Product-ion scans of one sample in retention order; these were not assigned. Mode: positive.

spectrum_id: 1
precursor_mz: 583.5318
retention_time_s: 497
mz_array: [59.063, 71.089, 116.967, 134.975, 195.035, 311.006, 327.289, 329.003, 371.054, 371.081, 376.761, 389.029, 389.066, 390.070, 565.076, 565.512]
intensity_array: [4, 5, 14, 1, 97, 2, 4, 6, 100, 3, 5, 4, 42, 6, 9, 65]

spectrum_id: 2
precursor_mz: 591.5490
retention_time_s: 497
mz_array: [59.063, 59.087, 60.068, 236.232, 250.252, 251.258, 265.271, 268.257, 427.002, 427.018, 429.366, 445.033, 531.342, 533.323, 533.347, 573.571, 574.405]
intensity_array: [100, 5, 12, 2, 28, 10, 11, 6, 6, 5, 2, 3, 3, 5, 59, 10, 7]

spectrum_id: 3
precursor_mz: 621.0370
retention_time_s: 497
mz_array: [59.065, 121.098, 232.981, 236.239, 250.266, 262.254, 280.272, 324.906, 324.924, 340.891, 396.996, 427.013, 445.019, 473.029, 491.061, 602.574, 603.014, 603.040, 603.533, 603.587, 603.611, 621.042]
intensity_array: [6, 2, 16, 6, 9, 21, 2, 22, 7, 2, 5, 100, 42, 8, 14, 43, 32, 37, 31, 3, 3, 92]

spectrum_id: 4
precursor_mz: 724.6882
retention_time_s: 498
mz_array: [59.063, 233.082, 324.170, 361.277, 425.328, 427.010, 451.342, 499.379, 500.379, 500.401, 500.412, 501.392, 599.423, 609.547, 609.581, 647.526, 664.990, 665.030, 666.655, 675.533, 689.501, 689.602, 689.646, 706.528, 707.552, 707.604, 722.361, 724.688]
intensity_array: [12, 1, 1, 5, 1, 2, 5, 3, 13, 3, 1, 25, 2, 1, 1, 4, 4, 2, 5, 3, 2, 1, 2, 3, 28, 2, 2, 100]

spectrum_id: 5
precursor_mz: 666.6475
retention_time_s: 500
mz_array: [59.063, 264.267, 280.265, 282.282, 300.293, 311.294, 318.303, 337.278, 339.293, 369.342, 590.577, 606.979, 630.636, 631.560, 631.580, 648.630, 649.540, 649.564, 664.478, 666.643]
intensity_array: [5, 1, 1, 1, 1, 11, 1, 1, 1, 3, 1, 1, 1, 3, 2, 14, 1, 1, 1, 100]

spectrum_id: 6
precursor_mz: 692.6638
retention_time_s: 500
mz_array: [59.063, 250.257, 264.265, 310.311, 367.300, 427.329, 577.498, 577.525, 593.600, 616.589, 616.620, 674.631, 675.378, 692.662]
intensity_array: [12, 2, 1, 2, 1, 1, 1, 2, 1, 2, 2, 1, 1, 100]

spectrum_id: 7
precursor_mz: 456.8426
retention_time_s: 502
mz_array: [57.073, 67.058, 86.096, 118.921, 136.934, 162.947, 222.020, 222.797, 222.903, 227.182, 229.752, 232.981, 240.034, 264.265, 314.984, 396.985, 397.008, 418.319, 418.820, 426.828, 427.325, 427.832]
intensity_array: [2, 1, 2, 1, 2, 12, 3, 1, 3, 3, 1, 3, 2, 8, 10, 19, 4, 29, 5, 11, 100, 7]

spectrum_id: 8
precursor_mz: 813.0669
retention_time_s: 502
mz_array: [184.074, 252.269, 264.269, 282.280, 368.389, 602.622, 614.621, 616.638, 632.633, 633.637, 650.642, 794.685, 795.688]
intensity_array: [3, 2, 27, 3, 1, 2, 14, 3, 49, 1, 6, 100, 3]

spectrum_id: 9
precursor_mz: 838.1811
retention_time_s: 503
mz_array: [146.982, 614.610, 615.624, 654.615, 655.618, 778.603, 779.609, 834.983, 838.186]
intensity_array: [2, 2, 2, 59, 20, 100, 54, 2, 14]

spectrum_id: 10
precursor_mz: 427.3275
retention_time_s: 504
mz_array: [67.059, 79.055, 86.100, 104.107, 118.921, 121.098, 136.933, 148.885, 162.947, 180.956, 184.073, 222.019, 232.992, 240.031, 264.268, 295.207, 308.212, 322.215, 324.330, 344.988, 376.392, 388.788, 406.334, 409.323, 412.325, 417.812, 418.322, 418.830, 427.328]
intensity_array: [1, 1, 1, 1, 1, 1, 1, 1, 12, 1, 2, 3, 3, 2, 10, 1, 2, 1, 1, 1, 1, 1, 1, 1, 1, 1, 22, 1, 100]

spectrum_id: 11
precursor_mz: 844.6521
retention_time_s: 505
mz_array: [184.074, 185.075, 659.607, 664.660, 682.665, 785.540, 786.595, 826.708, 834.658, 834.688, 837.680]
intensity_array: [19, 1, 2, 4, 8, 2, 100, 2, 1, 3, 1]

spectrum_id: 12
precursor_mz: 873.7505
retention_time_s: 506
mz_array: [184.073, 815.698, 873.748]
intensity_array: [15, 100, 16]

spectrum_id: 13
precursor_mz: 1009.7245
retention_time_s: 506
mz_array: [184.073, 413.267, 815.697, 1009.723]
intensity_array: [13, 1, 100, 21]

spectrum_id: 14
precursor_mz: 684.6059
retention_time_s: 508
mz_array: [70.069, 88.077, 264.271, 280.255, 282.282, 298.273, 316.284, 334.299, 341.015, 341.306, 355.073, 368.383, 411.312, 422.398, 425.331, 439.364, 537.495, 551.505, 580.525, 619.531, 630.612, 648.625, 649.581, 666.636, 682.452]
intensity_array: [3, 77, 3, 3, 5, 5, 3, 7, 4, 3, 3, 9, 4, 10, 3, 4, 7, 3, 4, 5, 10, 56, 5, 100, 3]

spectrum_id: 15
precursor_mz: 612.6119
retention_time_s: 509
mz_array: [179.174, 239.242, 264.269, 265.257, 313.272, 339.288, 341.301, 487.065, 575.674, 577.513, 579.516, 579.532, 594.614, 595.512, 595.542]
intensity_array: [1, 1, 25, 2, 45, 47, 1, 1, 2, 100, 2, 2, 1, 10, 5]

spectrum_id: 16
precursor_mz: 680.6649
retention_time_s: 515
mz_array: [59.063, 236.236, 264.270, 379.284, 381.301, 383.315, 407.317, 409.325, 435.349, 439.200, 495.266, 547.469, 551.328, 575.504, 604.602, 607.391, 620.533, 621.051, 622.611, 663.451, 663.554, 680.665]
intensity_array: [16, 1, 1, 1, 1, 4, 2, 1, 1, 1, 2, 1, 2, 2, 4, 4, 1, 1, 1, 10, 1, 100]

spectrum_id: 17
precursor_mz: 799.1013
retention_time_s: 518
mz_array: [59.063, 184.074, 217.018, 393.039, 411.046, 587.057, 605.074, 781.078, 799.104]
intensity_array: [10, 2, 52, 3, 100, 7, 29, 3, 17]

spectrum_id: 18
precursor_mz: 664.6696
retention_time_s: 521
mz_array: [59.063, 278.284, 279.288, 280.293, 296.290, 297.293, 496.264, 552.330, 588.623, 606.620, 616.624, 628.629, 629.545, 644.640, 646.637, 647.546, 662.535, 664.668]
intensity_array: [14, 3, 3, 2, 1, 1, 1, 1, 1, 2, 1, 2, 3, 1, 23, 3, 1, 100]

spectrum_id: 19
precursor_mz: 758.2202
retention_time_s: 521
mz_array: [125.000, 147.065, 149.045, 184.073, 207.032, 221.085, 225.044, 267.000, 281.050, 295.102, 299.062, 324.984, 326.965, 341.016, 355.068, 359.033, 415.036, 429.089, 474.998, 503.105, 741.172, 741.188, 755.805, 758.213]
intensity_array: [1, 1, 1, 17, 1, 3, 1, 1, 12, 1, 2, 1, 2, 8, 6, 1, 5, 8, 1, 9, 1, 1, 1, 100]

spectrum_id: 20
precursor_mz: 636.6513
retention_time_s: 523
mz_array: [250.252, 252.269, 264.269, 278.284, 282.279, 354.374, 588.606, 600.604, 616.633, 618.618]
intensity_array: [3, 4, 43, 4, 6, 1, 3, 12, 1, 100]

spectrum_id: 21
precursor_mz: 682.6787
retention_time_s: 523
mz_array: [59.063, 265.278, 619.608, 619.628, 623.054, 624.398, 624.636, 637.631, 647.592, 665.450, 665.470, 665.581, 680.499, 682.679]
intensity_array: [19, 1, 2, 2, 1, 3, 1, 2, 5, 6, 3, 1, 4, 100]

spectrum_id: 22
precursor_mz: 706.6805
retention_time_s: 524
mz_array: [59.063, 147.122, 161.131, 262.254, 333.278, 337.269, 339.290, 361.303, 367.330, 385.346, 407.319, 409.323, 411.347, 433.325, 433.346, 547.461, 573.485, 579.546, 591.482, 591.573, 601.532, 607.612, 612.609, 629.531, 630.609, 630.640, 647.552, 648.649, 669.395, 671.547, 689.544, 689.584, 704.430, 706.678]
intensity_array: [10, 1, 1, 1, 2, 1, 2, 1, 3, 14, 1, 1, 4, 1, 1, 1, 3, 1, 1, 1, 1, 1, 1, 1, 3, 1, 1, 1, 1, 3, 1, 5, 1, 100]

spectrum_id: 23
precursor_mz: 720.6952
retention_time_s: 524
mz_array: [59.063, 184.074, 335.222, 369.350, 579.533, 605.521, 635.547, 644.639, 662.631, 685.561, 703.464, 718.351, 720.693]
intensity_array: [9, 3, 1, 3, 14, 1, 3, 5, 2, 1, 1, 1, 100]

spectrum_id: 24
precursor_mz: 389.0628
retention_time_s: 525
mz_array: [116.969, 134.980, 152.988, 195.036, 329.005, 371.053, 389.066]
intensity_array: [31, 4, 2, 100, 1, 23, 7]

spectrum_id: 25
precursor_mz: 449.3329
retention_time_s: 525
mz_array: [59.063, 59.088, 116.975, 195.033, 197.039, 253.088, 254.091, 272.968, 428.333]
intensity_array: [100, 4, 4, 7, 6, 6, 11, 18, 19]

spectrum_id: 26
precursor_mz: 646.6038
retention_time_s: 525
mz_array: [217.020, 282.314, 402.226, 590.385, 628.620, 633.548, 646.610]
intensity_array: [1, 2, 1, 1, 4, 1, 100]

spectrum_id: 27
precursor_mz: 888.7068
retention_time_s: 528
mz_array: [59.063, 116.968, 165.094, 184.072, 195.036, 253.090, 573.494, 599.464, 633.527, 658.612, 694.655, 694.681, 705.618, 726.700, 747.651, 826.580, 828.545, 828.611, 829.534, 829.620, 830.698, 830.735, 853.581, 853.670, 853.718, 880.725]
intensity_array: [4, 3, 1, 4, 23, 100, 2, 2, 1, 5, 2, 12, 5, 2, 2, 2, 7, 4, 4, 12, 23, 7, 1, 2, 19, 4]

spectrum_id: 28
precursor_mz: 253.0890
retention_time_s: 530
mz_array: [59.063, 88.938, 114.952, 116.969, 134.979, 152.990, 195.037, 253.090]
intensity_array: [44, 3, 3, 71, 6, 3, 100, 11]

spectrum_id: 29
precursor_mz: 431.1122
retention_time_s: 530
mz_array: [116.967, 134.978, 195.035, 237.083, 431.111]
intensity_array: [14, 3, 72, 100, 10]

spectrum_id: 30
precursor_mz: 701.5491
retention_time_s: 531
mz_array: [76.043, 184.072, 315.250, 325.297, 325.330, 333.208, 341.303, 342.284, 342.312, 369.353, 370.337, 370.351, 607.547, 607.575, 608.549, 608.571, 619.532, 666.589, 684.597, 684.645, 701.551]
intensity_array: [1, 7, 1, 3, 1, 9, 16, 1, 6, 5, 1, 5, 1, 2, 2, 12, 2, 1, 1, 1, 100]

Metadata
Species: Homo sapiens
This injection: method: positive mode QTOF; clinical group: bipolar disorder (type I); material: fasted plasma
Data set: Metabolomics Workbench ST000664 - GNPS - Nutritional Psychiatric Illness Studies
